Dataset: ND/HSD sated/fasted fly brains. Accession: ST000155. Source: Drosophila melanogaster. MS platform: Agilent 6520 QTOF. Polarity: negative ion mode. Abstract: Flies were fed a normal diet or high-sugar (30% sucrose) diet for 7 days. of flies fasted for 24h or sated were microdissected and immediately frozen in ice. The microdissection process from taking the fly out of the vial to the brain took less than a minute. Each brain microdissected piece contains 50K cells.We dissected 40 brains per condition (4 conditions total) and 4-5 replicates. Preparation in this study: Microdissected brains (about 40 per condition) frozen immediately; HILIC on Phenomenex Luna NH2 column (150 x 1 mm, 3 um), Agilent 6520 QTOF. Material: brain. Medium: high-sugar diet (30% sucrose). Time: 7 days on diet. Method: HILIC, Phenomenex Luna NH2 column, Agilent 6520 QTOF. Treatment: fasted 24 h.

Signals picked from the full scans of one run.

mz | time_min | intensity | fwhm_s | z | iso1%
286.912 | 0.40 | 2.3e3 | 85 | - | -
623.572 | 1.58 | 1.5e4 | 9 | - | -
651.604 | 1.58 | 1.3e4 | 9 | 1 | 56
595.541 | 1.60 | 5.8e3 | 11 | - | -
624.566 | 1.63 | 1.2e4 | 11 | 1 | 37
447.134 | 1.63 | 3.0e3 | 12 | 1 | 35
698.410 | 1.63 | 2.6e3 | 6 | 1 | 43
697.295 | 1.65 | 2.2e4 | 12 | 1 | 37
596.533 | 1.65 | 4.8e3 | 11 | - | -
313.077 | 1.65 | 2.4e3 | 13 | - | -
564.343 | 1.66 | 1.0e4 | 12 | 1 | 41
423.326 | 1.66 | 7.3e3 | 7 | 1 | 32
580.338 | 1.66 | 6.0e3 | 9 | 1 | 34
564.541 | 1.68 | 1.5e4 | 6 | 1 | 40
591.582 | 1.68 | 7.9e3 | 8 | 1 | 51
535.519 | 1.68 | 6.8e3 | 7 | - | -
165.039 | 1.68 | 2.1e3 | 10 | 1 | 20
336.327 | 1.70 | 3.0e4 | 7 | 1 | 25
563.550 | 1.70 | 1.3e4 | 8 | - | -
536.510 | 1.70 | 6.9e3 | 7 | 1 | 40
157.123 | 1.70 | 3.6e3 | 68 | - | -
280.264 | 1.71 | 2.1e5 | 8 | 1 | 20
600.518 | 1.71 | 1.6e4 | 8 | 1 | 61
205.159 | 1.71 | 1.4e4 | 9 | 1 | 17
599.527 | 1.71 | 1.3e4 | 9 | - | -
282.277 | 1.71 | 1.2e4 | 8 | - | -
627.558 | 1.71 | 9.2e3 | 13 | 1 | 48
572.484 | 1.71 | 8.7e3 | 10 | 1 | 56
571.495 | 1.71 | 6.7e3 | 8 | - | -
283.270 | 1.71 | 5.0e3 | 9 | 1 | 24
396.347 | 1.71 | 3.0e3 | 9 | - | -
426.357 | 1.71 | 2.7e3 | 11 | 1 | 41
308.295 | 1.71 | 2.5e3 | 7 | - | -
366.338 | 1.71 | 2.4e3 | 9 | - | -
278.249 | 1.73 | 2.9e4 | 8 | - | -
59.015 | 1.73 | 2.0e4 | 41 | - | -
671.265 | 1.73 | 8.7e3 | 9 | 1 | 36
300.270 | 1.73 | 5.4e3 | 9 | 1 | 25
417.320 | 1.73 | 4.8e3 | 8 | 1 | 24
413.291 | 1.73 | 4.3e3 | 7 | 1 | 24
186.113 | 1.73 | 3.5e3 | 9 | - | -
254.248 | 1.73 | 2.7e3 | 8 | - | -
846.604 | 1.75 | 1.3e4 | 9 | 1 | 47
323.233 | 1.75 | 5.1e3 | 7 | 1 | 32
387.274 | 1.75 | 3.4e3 | 8 | 1 | 31
415.304 | 1.75 | 2.9e3 | 37 | 1 | 27
332.234 | 1.75 | 2.7e3 | 7 | - | -
842.584 | 1.76 | 3.3e4 | 11 | 1 | 49
844.594 | 1.76 | 3.0e4 | 13 | 1 | 47
840.573 | 1.76 | 2.0e4 | 11 | 1 | 50
354.264 | 1.76 | 1.1e4 | 6 | 1 | 23
341.246 | 1.76 | 6.5e3 | 7 | 1 | 24
377.219 | 1.76 | 4.4e3 | 6 | 1 | 22
332.231 | 1.76 | 2.7e3 | 10 | - | -
339.230 | 1.76 | 2.6e3 | 6 | - | -
330.220 | 1.76 | 2.1e3 | 5 | - | -
816.572 | 1.78 | 4.3e4 | 11 | 1 | 47
790.554 | 1.78 | 1.5e4 | 11 | 1 | 46
356.280 | 1.78 | 1.5e4 | 7 | 1 | 25
814.558 | 1.78 | 1.2e4 | 9 | 1 | 43
788.544 | 1.78 | 5.1e3 | 11 | 1 | 51
838.561 | 1.78 | 3.4e3 | 6 | 1 | 45
794.554 | 1.83 | 3.3e3 | 32 | 1 | 45
695.311 | 1.86 | 4.7e4 | 15 | 1 | 39
659.511 | 1.86 | 6.1e3 | 12 | 1 | 43
821.579 | 1.86 | 5.5e3 | 34 | 1 | 48
742.538 | 1.88 | 4.3e4 | 7 | 1 | 43
740.522 | 1.88 | 3.4e4 | 7 | 1 | 48
728.558 | 1.88 | 3.0e4 | 17 | 1 | 42
726.543 | 1.88 | 2.9e4 | 7 | 1 | 48
714.507 | 1.88 | 2.3e4 | 7 | 1 | 47
738.507 | 1.88 | 1.9e4 | 7 | 1 | 47
716.522 | 1.88 | 1.9e4 | 7 | 1 | 37
712.491 | 1.88 | 1.0e4 | 6 | 1 | 46
687.543 | 1.88 | 9.7e3 | 16 | - | -
846.599 | 1.88 | 9.3e3 | 27 | - | -
688.532 | 1.88 | 5.2e3 | 6 | - | -
736.490 | 1.88 | 4.1e3 | 6 | 1 | 55
702.540 | 1.88 | 2.3e3 | 18 | 1 | 46
625.560 | 1.90 | 3.1e3 | 29 | - | -
661.523 | 1.90 | 2.2e3 | 13 | - | -
564.343 | 1.95 | 7.8e3 | 28 | 1 | 43
623.572 | 1.98 | 7.4e3 | 29 | - | -
651.603 | 2.01 | 5.7e3 | 30 | 1 | 52
688.545 | 2.03 | 3.5e3 | 12 | - | -
355.267 | 2.03 | 2.2e3 | 29 | - | -
598.513 | 2.05 | 2.2e3 | 30 | - | -
624.564 | 2.06 | 7.5e3 | 29 | - | -
535.519 | 2.06 | 5.1e3 | 25 | - | -
626.555 | 2.06 | 2.8e3 | 33 | - | -
564.542 | 2.10 | 1.5e4 | 24 | 1 | 36
563.551 | 2.10 | 1.3e4 | 25 | - | -
571.495 | 2.10 | 7.6e3 | 31 | - | -
536.509 | 2.10 | 6.1e3 | 25 | 1 | 40
601.522 | 2.11 | 1.3e4 | 31 | - | -
276.233 | 2.11 | 4.5e3 | 33 | - | -
239.059 | 2.11 | 2.9e3 | 51 | - | -
165.040 | 2.11 | 2.1e3 | 29 | - | -
573.490 | 2.13 | 5.5e3 | 32 | - | -
340.284 | 2.13 | 4.2e3 | 31 | - | -
